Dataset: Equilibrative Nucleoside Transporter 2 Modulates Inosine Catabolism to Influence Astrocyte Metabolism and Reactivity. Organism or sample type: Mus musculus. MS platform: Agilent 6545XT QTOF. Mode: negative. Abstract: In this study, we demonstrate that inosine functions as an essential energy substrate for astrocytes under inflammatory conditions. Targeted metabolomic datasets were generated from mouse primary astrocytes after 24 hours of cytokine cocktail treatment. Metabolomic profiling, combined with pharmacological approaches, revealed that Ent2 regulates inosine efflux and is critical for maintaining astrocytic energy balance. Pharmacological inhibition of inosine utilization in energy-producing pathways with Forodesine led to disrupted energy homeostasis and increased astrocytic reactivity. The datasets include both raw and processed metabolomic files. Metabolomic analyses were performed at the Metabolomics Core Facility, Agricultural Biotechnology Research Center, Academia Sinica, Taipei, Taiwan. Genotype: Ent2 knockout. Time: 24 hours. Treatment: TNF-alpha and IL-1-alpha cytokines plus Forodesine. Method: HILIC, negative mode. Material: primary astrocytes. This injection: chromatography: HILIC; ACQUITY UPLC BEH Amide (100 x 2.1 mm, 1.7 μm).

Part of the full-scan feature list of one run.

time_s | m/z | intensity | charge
14 | 122.0 | 3.2e2 | -
17 | 80.9 | 2.7e2 | -
24 | 66.0 | 2.6e2 | -
31 | 80.9 | 3.0e2 | -
32 | 73.0 | 3.6e2 | -
34 | 78.9 | 2.8e2 | -
37 | 117.0 | 2.9e2 | -
38 | 69.0 | 2.9e2 | -
43 | 117.0 | 3.7e2 | -
43 | 283.3 | 3.0e2 | -
49 | 283.3 | 3.4e2 | -
83 | 171.1 | 2.9e2 | -
105 | 255.2 | 3.2e2 | -
109 | 217.0 | 3.0e2 | -
112 | 233.0 | 3.6e2 | -
113 | 53.0 | 3.7e2 | -
128 | 160.8 | 3.2e2 | -
129 | 134.9 | 3.4e2 | -
132 | 255.2 | 3.0e2 | -
134 | 203.1 | 3.0e2 | -
136 | 81.0 | 3.3e2 | -
138 | 88.0 | 3.2e2 | -
143 | 201.0 | 3.7e2 | -
148 | 74.0 | 3.1e2 | -
149 | 236.0 | 3.7e2 | -
149 | 127.0 | 3.3e2 | -
157 | 141.0 | 2.7e2 | -
158 | 59.0 | 3.7e2 | -
159 | 154.9 | 2.8e2 | -
161 | 255.2 | 3.3e2 | -
162 | 287.0 | 3.8e2 | -
163 | 81.0 | 2.6e2 | -
163 | 122.0 | 3.7e2 | -
172 | 206.0 | 3.5e2 | -
173 | 257.9 | 3.4e2 | -
177 | 255.2 | 3.3e2 | -
178 | 85.0 | 3.1e2 | -
180 | 287.0 | 3.6e2 | -
182 | 107.0 | 3.3e2 | -
192 | 136.9 | 3.0e2 | -
193 | 190.0 | 2.6e2 | -
199 | 644.8 | 3.7e2 | -
199 | 744.8 | 2.5e2 | -
200 | 842.8 | 2.6e2 | -
200 | 952.7 | 2.6e2 | -
202 | 1177.7 | 3.5e2 | -
203 | 1010.8 | 3.0e2 | -
203 | 1081.7 | 2.8e2 | -
209 | 1256.7 | 2.8e2 | -
209 | 847.8 | 2.5e2 | -
212 | 651.9 | 2.4e2 | -
215 | 847.8 | 3.2e2 | -
215 | 1255.7 | 2.8e2 | -
216 | 1236.2 | 3.6e2 | 1
216 | 1286.7 | 2.7e2 | -
217 | 1332.7 | 3.1e2 | 1
217 | 886.8 | 2.8e2 | -
218 | 1140.8 | 3.4e2 | -
219 | 749.8 | 2.7e2 | -
229 | 1010.0 | 3.8e2 | -
229 | 1165.0 | 3.1e2 | -
231 | 802.9 | 3.4e2 | -
232 | 720.9 | 3.4e2 | -
232 | 458.9 | 3.3e2 | -
232 | 516.9 | 3.5e2 | -
235 | 156.0 | 3.5e2 | -
239 | 154.9 | 3.1e2 | -
242 | 308.1 | 3.0e2 | -
248 | 153.0 | 3.4e2 | -
255 | 574.0 | 3.5e2 | -
256 | 236.9 | 2.9e2 | -
266 | 288.1 | 3.8e2 | -
267 | 324.1 | 2.5e2 | -
270 | 100.0 | 3.2e2 | -
271 | 282.0 | 3.0e2 | -
273 | 61.0 | 3.6e2 | -
277 | 114.0 | 2.8e2 | -
281 | 116.1 | 3.7e2 | -
286 | 97.0 | 3.6e2 | -
288 | 197.0 | 3.5e2 | -
295 | 78.0 | 3.1e2 | -
296 | 255.2 | 2.8e2 | -
302 | 78.0 | 2.6e2 | -
303 | 136.9 | 3.8e2 | -
306 | 165.0 | 3.4e2 | -
309 | 78.0 | 3.1e2 | -
313 | 428.0 | 2.9e2 | -
314 | 87.0 | 2.8e2 | -
315 | 62.0 | 3.2e2 | -
321 | 136.9 | 3.7e2 | -
322 | 78.0 | 3.1e2 | -
326 | 316.9 | 3.8e2 | -
326 | 512.8 | 3.2e2 | -
327 | 198.9 | 3.6e2 | -
327 | 526.8 | 3.4e2 | -
327 | 181.0 | 3.5e2 | -
329 | 80.0 | 3.5e2 | -
333 | 275.9 | 2.8e2 | -
340 | 425.1 | 3.3e2 | -
343 | 141.0 | 2.7e2 | -
344 | 123.0 | 3.5e2 | -
350 | 234.9 | 3.4e2 | -
350 | 259.0 | 3.1e2 | -
351 | 165.0 | 3.4e2 | -
353 | 201.0 | 3.7e2 | -
354 | 172.1 | 3.1e2 | -
359 | 234.9 | 3.5e2 | -
360 | 103.0 | 2.7e2 | -
360 | 88.0 | 3.6e2 | -
363 | 435.1 | 3.4e2 | -
364 | 78.0 | 3.6e2 | -
366 | 197.0 | 3.5e2 | -
366 | 141.0 | 3.2e2 | -
369 | 667.1 | 3.7e2 | -
383 | 80.9 | 2.5e2 | -
384 | 155.9 | 2.6e2 | -
389 | 435.1 | 3.8e2 | -
389 | 192.0 | 2.9e2 | -
407 | 80.9 | 2.7e2 | -
408 | 157.0 | 2.5e2 | -
409 | 66.0 | 2.7e2 | -
411 | 80.9 | 3.7e2 | -
423 | 80.9 | 2.6e2 | -
424 | 234.0 | 3.6e2 | -
426 | 157.0 | 2.9e2 | -
438 | 167.0 | 3.4e2 | -
438 | 176.9 | 3.7e2 | -
440 | 80.9 | 3.8e2 | -
441 | 234.0 | 3.5e2 | -
447 | 116.9 | 3.7e2 | -
451 | 292.9 | 3.1e2 | -
453 | 80.9 | 3.1e2 | -
456 | 1239.4 | 3.5e2 | 1
459 | 234.0 | 2.9e2 | -
461 | 234.0 | 3.5e2 | -
461 | 189.0 | 3.0e2 | -
464 | 258.9 | 3.4e2 | -
466 | 116.9 | 3.4e2 | -
466 | 189.0 | 2.7e2 | -
469 | 80.9 | 3.4e2 | -
469 | 221.0 | 2.8e2 | -
473 | 234.0 | 3.7e2 | -
489 | 258.9 | 3.2e2 | -
489 | 221.0 | 3.0e2 | -
489 | 116.9 | 3.7e2 | -
490 | 234.9 | 2.8e2 | -
492 | 416.1 | 2.4e2 | -
497 | 80.9 | 3.6e2 | -
498 | 483.7 | 2.4e2 | -
500 | 198.0 | 2.7e2 | -
501 | 66.0 | 3.1e2 | -
501 | 234.9 | 2.6e2 | -
502 | 417.1 | 3.8e2 | -
505 | 426.1 | 2.6e2 | -
506 | 483.7 | 2.9e2 | -
507 | 116.9 | 3.2e2 | -
514 | 221.0 | 2.8e2 | -
514 | 137.9 | 2.8e2 | -
515 | 252.0 | 3.3e2 | -
517 | 116.9 | 3.8e2 | -
517 | 234.9 | 2.9e2 | -
521 | 417.1 | 3.3e2 | -
521 | 303.5 | 3.3e2 | -
521 | 120.0 | 2.9e2 | -
522 | 416.1 | 3.5e2 | -
522 | 336.9 | 3.2e2 | -
523 | 252.0 | 3.1e2 | -
525 | 66.0 | 3.6e2 | -
528 | 83.0 | 3.0e2 | -
530 | 116.9 | 2.5e2 | -
531 | 198.0 | 3.3e2 | -
532 | 137.9 | 2.7e2 | -
539 | 477.7 | 2.6e2 | -
541 | 221.0 | 2.5e2 | -
544 | 66.0 | 3.2e2 | -
546 | 80.9 | 3.0e2 | -
546 | 234.9 | 2.6e2 | -
546 | 221.0 | 2.6e2 | -
549 | 198.0 | 3.5e2 | -
552 | 463.1 | 3.1e2 | -
554 | 234.9 | 2.8e2 | -
559 | 198.0 | 3.2e2 | -
560 | 80.9 | 2.7e2 | -
560 | 260.1 | 2.4e2 | -
564 | 477.7 | 3.7e2 | -
566 | 260.1 | 3.1e2 | -
566 | 221.0 | 2.9e2 | -
566 | 372.1 | 3.2e2 | -
568 | 120.0 | 3.5e2 | -
568 | 301.0 | 2.9e2 | -
570 | 233.0 | 3.1e2 | -
572 | 120.0 | 2.9e2 | -
572 | 198.0 | 2.2e2 | -
575 | 260.1 | 3.4e2 | -
575 | 80.9 | 3.4e2 | -
575 | 116.9 | 3.2e2 | -
577 | 347.1 | 2.3e2 | -
581 | 233.0 | 2.8e2 | -
582 | 396.9 | 2.5e2 | -
584 | 260.1 | 3.3e2 | -
